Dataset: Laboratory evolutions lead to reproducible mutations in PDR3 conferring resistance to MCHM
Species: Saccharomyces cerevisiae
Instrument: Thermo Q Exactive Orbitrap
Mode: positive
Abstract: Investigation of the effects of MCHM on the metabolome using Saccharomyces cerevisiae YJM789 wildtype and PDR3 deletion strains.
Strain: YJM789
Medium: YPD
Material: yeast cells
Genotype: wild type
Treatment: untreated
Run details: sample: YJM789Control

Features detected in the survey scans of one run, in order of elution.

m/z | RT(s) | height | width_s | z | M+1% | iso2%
237.650 | 148 | 1.3e6 | 3 | - | - | -
86.097 | 148 | 1.3e6 | 6 | - | - | -
461.717 | 148 | 1.2e6 | 4 | 2 | 51 | -
168.108 | 148 | 1.2e6 | 3 | - | - | -
174.135 | 148 | 1.1e6 | 2 | - | - | -
257.173 | 148 | 1.1e6 | 3 | - | - | -
145.577 | 148 | 1.1e6 | 4 | - | - | -
170.603 | 148 | 1.1e6 | 3 | - | - | -
81.045 | 148 | 1.0e6 | 12 | - | - | -
120.081 | 148 | 1.0e6 | 4 | - | - | -
241.658 | 148 | 9.8e5 | 3 | - | - | -
244.166 | 148 | 8.8e5 | 3 | - | - | -
214.647 | 148 | 8.6e5 | 2 | - | - | -
181.108 | 148 | 8.2e5 | 4 | - | - | -
273.168 | 148 | 7.7e5 | 4 | - | - | -
251.653 | 148 | 7.3e5 | 4 | - | - | -
112.022 | 148 | 7.2e5 | 2 | - | - | -
326.183 | 148 | 6.9e5 | 2 | - | - | -
243.656 | 148 | 6.3e5 | 3 | - | - | -
81.521 | 148 | 6.2e5 | 15 | - | - | -
174.589 | 148 | 5.9e5 | 2 | - | - | -
140.082 | 148 | 5.5e5 | 5 | - | - | -
54.035 | 148 | 4.4e5 | 6 | - | - | -
290.146 | 148 | 3.9e5 | 7 | - | - | -
127.123 | 148 | 3.1e5 | 5 | - | - | -
107.600 | 149 | 2.5e6 | 3 | - | - | -
263.174 | 149 | 2.1e6 | 3 | - | - | -
207.640 | 149 | 1.8e6 | 4 | - | - | -
301.669 | 149 | 1.7e6 | 3 | - | - | -
146.129 | 149 | 1.3e6 | 3 | - | - | -
172.121 | 149 | 1.1e6 | 4 | - | - | -
82.053 | 149 | 1.1e6 | 6 | - | - | -
145.107 | 149 | 1.1e6 | 2 | - | - | -
163.098 | 149 | 1.0e6 | 4 | - | - | -
201.639 | 149 | 9.9e5 | 4 | - | - | -
186.124 | 149 | 6.5e5 | 3 | - | - | -
95.061 | 149 | 5.3e5 | 6 | - | - | -
143.118 | 149 | 4.7e5 | 3 | - | - | -
205.126 | 149 | 3.1e5 | 5 | - | - | -
243.650 | 149 | 3.1e5 | 6 | - | - | -
